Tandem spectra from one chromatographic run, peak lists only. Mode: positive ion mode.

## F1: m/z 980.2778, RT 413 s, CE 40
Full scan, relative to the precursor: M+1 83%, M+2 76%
mz,intensity
299.061,999
73.047,973
355.069,512
429.088,499
225.042,473
239.094,415
149.045,412
359.027,403
91.058,380
167.055,313
285.009,216
221.085,213
281.050,196
503.106,186
344.976,180
300.062,143
415.036,140
266.998,132
283.030,121
268.978,115
430.087,99
356.073,97

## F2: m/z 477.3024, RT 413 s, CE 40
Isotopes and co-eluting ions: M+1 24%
mz,intensity
477.302,999
53.030,27
53.037,23
102.129,7
112.895,6
419.259,5

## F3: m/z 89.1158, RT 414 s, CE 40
mz,intensity
89.116,999
72.045,818
72.081,87

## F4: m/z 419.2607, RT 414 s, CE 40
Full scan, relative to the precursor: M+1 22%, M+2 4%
mz,intensity
419.260,999
419.467,8
418.992,6

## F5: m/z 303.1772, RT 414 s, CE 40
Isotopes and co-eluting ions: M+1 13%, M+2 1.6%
mz,intensity
303.177,999
91.054,33
58.065,11
212.237,11

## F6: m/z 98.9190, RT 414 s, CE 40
mz,intensity
98.919,999
81.070,417
57.034,258
55.054,232
58.066,225

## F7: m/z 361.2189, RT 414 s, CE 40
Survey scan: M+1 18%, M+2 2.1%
mz,intensity
361.218,999
361.385,9
361.430,7
361.003,6

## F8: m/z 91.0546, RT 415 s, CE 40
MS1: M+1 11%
mz,intensity
91.054,999
65.039,186

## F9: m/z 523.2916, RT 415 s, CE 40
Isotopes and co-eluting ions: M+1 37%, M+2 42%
mz,intensity
96.922,999
184.073,267
104.107,116
86.097,91
125.001,51
112.897,39
185.078,32
60.082,25

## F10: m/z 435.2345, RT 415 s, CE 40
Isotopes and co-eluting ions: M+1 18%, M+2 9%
mz,intensity
435.233,999
209.134,38
210.139,31
322.263,12
191.124,10
192.130,10
112.896,8
303.052,7
211.138,6
337.231,6

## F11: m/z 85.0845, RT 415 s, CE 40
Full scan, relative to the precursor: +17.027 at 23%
mz,intensity
67.054,999
69.070,939
58.066,892

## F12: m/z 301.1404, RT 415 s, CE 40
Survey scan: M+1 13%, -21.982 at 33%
mz,intensity
301.142,999
88.075,64
70.065,62
282.276,58
57.070,55
284.289,46
106.085,34
98.918,27
96.922,19

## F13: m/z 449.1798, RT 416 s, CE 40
mz,intensity
337.233,999

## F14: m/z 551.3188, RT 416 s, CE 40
mz,intensity
551.327,999
123.940,105
303.022,77
212.917,71
303.097,70
112.895,67
212.960,45
307.186,39

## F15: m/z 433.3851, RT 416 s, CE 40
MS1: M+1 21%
mz,intensity
209.136,999
433.385,586
321.260,224
191.125,199
210.139,76
119.085,52
114.892,29
120.088,27
209.182,24
112.896,23

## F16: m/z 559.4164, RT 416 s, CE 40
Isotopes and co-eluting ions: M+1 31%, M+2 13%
mz,intensity
177.088,999
193.119,758
179.103,653
309.202,629
441.316,511
163.072,147
442.321,108
96.056,97
325.233,80
104.108,76
209.151,70
367.246,69
310.211,66
178.091,57
193.158,48
86.096,45
194.120,44
179.137,43
501.238,37
195.136,37
191.107,29
55.030,28

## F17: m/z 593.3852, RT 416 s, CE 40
mz,intensity
593.387,999
303.031,73
535.342,67
212.942,51
112.895,37
589.605,28
65.928,28
65.935,28

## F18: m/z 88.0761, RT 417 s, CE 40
mz,intensity
88.076,999
72.045,214
70.066,114
55.055,51
53.003,38

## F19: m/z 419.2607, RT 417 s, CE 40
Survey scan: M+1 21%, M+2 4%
mz,intensity
419.261,999
419.466,8
418.994,6

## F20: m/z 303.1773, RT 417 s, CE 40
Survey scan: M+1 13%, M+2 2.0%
mz,intensity
303.177,999
91.055,60
212.236,20
58.066,19
88.076,7

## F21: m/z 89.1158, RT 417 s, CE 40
mz,intensity
89.116,999
72.045,697
72.081,81

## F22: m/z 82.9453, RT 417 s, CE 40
mz,intensity
55.055,999
82.945,184
53.003,40
56.058,28
53.039,27
56.050,27

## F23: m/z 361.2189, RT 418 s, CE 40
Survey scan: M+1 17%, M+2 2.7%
mz,intensity
361.219,999
361.430,7
361.388,6

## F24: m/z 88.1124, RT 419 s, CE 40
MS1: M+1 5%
mz,intensity
88.112,999
72.045,35
70.066,17
55.055,12
53.003,7

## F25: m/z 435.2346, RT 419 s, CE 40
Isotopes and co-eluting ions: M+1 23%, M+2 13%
mz,intensity
435.232,999
209.134,21
210.140,12
112.895,8
114.894,8
303.043,7
322.263,6
182.878,5

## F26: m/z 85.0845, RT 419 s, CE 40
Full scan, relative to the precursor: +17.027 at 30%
mz,intensity
58.066,999
67.055,949
69.070,875

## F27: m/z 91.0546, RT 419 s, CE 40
mz,intensity
91.054,999
65.039,186
73.047,12
80.172,12

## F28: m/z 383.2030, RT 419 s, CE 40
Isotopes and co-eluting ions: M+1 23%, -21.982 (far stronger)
mz,intensity
383.200,999
193.120,254
267.191,97
209.151,77
195.133,29
194.121,28
96.056,27
327.141,24
179.101,24
112.895,23
96.921,22
137.080,20
325.230,20
136.062,19
267.128,18

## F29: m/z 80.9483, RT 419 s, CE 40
mz,intensity
79.055,999
80.948,635
53.039,260
65.039,47
66.047,27

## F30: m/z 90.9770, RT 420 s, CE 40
mz,intensity
65.039,999

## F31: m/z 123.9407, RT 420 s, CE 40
mz,intensity
81.070,999
79.054,587
53.178,461
61.426,460

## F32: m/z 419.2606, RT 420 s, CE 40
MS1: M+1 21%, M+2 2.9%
mz,intensity
419.260,999
418.995,5

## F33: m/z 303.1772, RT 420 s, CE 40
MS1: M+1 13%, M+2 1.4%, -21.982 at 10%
mz,intensity
303.177,999
91.054,35
58.066,11
212.237,11

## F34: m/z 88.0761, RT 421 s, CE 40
mz,intensity
88.076,999
72.045,245
70.066,115
55.055,64
53.003,48

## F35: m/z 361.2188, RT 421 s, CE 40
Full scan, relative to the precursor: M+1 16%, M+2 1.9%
mz,intensity
361.219,999
361.431,7
361.389,5

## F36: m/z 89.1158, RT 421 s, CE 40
mz,intensity
89.116,999
72.045,723
72.081,75
73.048,40
79.095,29

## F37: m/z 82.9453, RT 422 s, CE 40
mz,intensity
55.055,999
82.945,295
56.050,39
53.003,34
53.039,33

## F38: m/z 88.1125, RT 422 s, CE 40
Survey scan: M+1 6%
mz,intensity
88.112,999
72.045,34
70.066,18
55.055,9
53.003,5

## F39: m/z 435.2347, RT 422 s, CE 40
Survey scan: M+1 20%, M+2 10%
mz,intensity
435.233,999
209.134,14
210.139,10
112.895,6
303.054,6

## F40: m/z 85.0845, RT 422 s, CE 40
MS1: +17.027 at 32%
mz,intensity
67.055,999
58.066,897
54.018,534

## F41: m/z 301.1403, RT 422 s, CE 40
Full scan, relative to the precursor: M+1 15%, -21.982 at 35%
mz,intensity
301.140,999
88.076,45
282.278,36
57.071,32
98.918,30
70.065,30
106.085,25
284.292,24
242.096,17
217.981,14

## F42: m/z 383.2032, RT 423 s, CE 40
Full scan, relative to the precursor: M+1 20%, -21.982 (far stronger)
mz,intensity
383.199,999
193.119,287
209.151,106
267.191,103
96.922,32
96.055,28
194.122,27
195.134,25
191.103,23
327.139,22
325.229,21
267.130,20
207.130,20
281.134,20
303.058,16

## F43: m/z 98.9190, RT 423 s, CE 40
mz,intensity
98.919,999
81.070,364
87.863,226

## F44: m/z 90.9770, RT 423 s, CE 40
mz,intensity
65.039,999
50.618,110
61.658,96

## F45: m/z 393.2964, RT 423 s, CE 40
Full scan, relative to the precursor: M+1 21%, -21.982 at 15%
mz,intensity
393.298,999
134.096,340
322.252,40
281.169,23
336.286,18

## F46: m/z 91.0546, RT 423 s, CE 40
mz,intensity
91.055,999
65.039,158
73.753,15

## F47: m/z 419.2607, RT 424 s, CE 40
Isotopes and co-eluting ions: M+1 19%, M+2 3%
mz,intensity
419.261,999
419.466,8
418.993,6

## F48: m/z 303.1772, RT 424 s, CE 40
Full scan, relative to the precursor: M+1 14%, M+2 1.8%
mz,intensity
303.177,999
91.055,18
212.237,6
58.066,6

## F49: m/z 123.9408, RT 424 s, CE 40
mz,intensity
81.070,999
67.957,712

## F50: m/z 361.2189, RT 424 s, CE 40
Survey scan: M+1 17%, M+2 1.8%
mz,intensity
361.219,999
361.384,9
361.429,7

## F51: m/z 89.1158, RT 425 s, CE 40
mz,intensity
89.116,999
72.045,645
72.081,110

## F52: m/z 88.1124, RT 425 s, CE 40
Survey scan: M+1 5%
mz,intensity
88.112,999
72.045,39
70.065,21
55.055,10
53.003,6

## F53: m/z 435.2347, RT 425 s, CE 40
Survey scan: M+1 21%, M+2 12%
mz,intensity
435.232,999
210.136,9
114.894,9
209.134,8
112.895,7
243.764,6
276.932,5

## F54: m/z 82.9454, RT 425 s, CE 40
mz,intensity
55.055,999
82.945,248
53.003,40
53.039,37
56.050,37
56.058,20

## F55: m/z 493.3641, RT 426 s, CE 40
mz,intensity
184.073,999
303.091,786
212.764,715
112.894,535
104.107,397
114.892,385
80.948,379
86.096,348
102.128,324
407.777,298

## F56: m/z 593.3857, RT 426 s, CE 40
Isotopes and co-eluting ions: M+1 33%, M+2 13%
mz,intensity
593.388,999
535.349,65
112.896,44
114.893,35
65.935,33
65.928,32
99.114,28
309.162,26

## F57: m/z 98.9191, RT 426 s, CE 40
mz,intensity
98.919,999
57.071,456
81.070,441
58.066,352

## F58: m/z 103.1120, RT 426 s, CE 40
mz,intensity
60.081,999
61.085,903
75.100,39
58.066,32
100.038,24

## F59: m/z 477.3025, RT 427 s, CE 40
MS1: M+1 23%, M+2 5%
mz,intensity
53.036,999
53.030,825
53.040,319
419.255,238

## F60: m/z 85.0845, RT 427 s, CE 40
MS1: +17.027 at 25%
mz,intensity
58.066,999
69.070,851

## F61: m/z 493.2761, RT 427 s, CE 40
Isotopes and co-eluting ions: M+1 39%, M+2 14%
mz,intensity
493.275,999
184.072,51
303.022,40
212.141,39
303.107,30
112.896,27
86.097,19
104.107,17
80.948,16
336.763,14

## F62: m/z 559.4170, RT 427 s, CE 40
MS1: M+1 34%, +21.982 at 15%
mz,intensity
177.088,999
193.119,802
179.104,697
309.203,613
441.317,474
163.072,171
442.320,82
96.057,81
325.233,78
310.207,76
104.108,74
209.151,65
367.245,57
178.091,53
194.122,44
193.158,44
303.064,41
69.045,39
112.896,33
86.096,30
96.922,28
207.134,28

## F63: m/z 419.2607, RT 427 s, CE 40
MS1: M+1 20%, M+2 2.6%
mz,intensity
419.261,999
419.469,8
418.992,6

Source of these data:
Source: Homo sapiens
Acquired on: Thermo Orbitrap Exploris 120
Material: whole blood
Method: positive ion mode, C18
This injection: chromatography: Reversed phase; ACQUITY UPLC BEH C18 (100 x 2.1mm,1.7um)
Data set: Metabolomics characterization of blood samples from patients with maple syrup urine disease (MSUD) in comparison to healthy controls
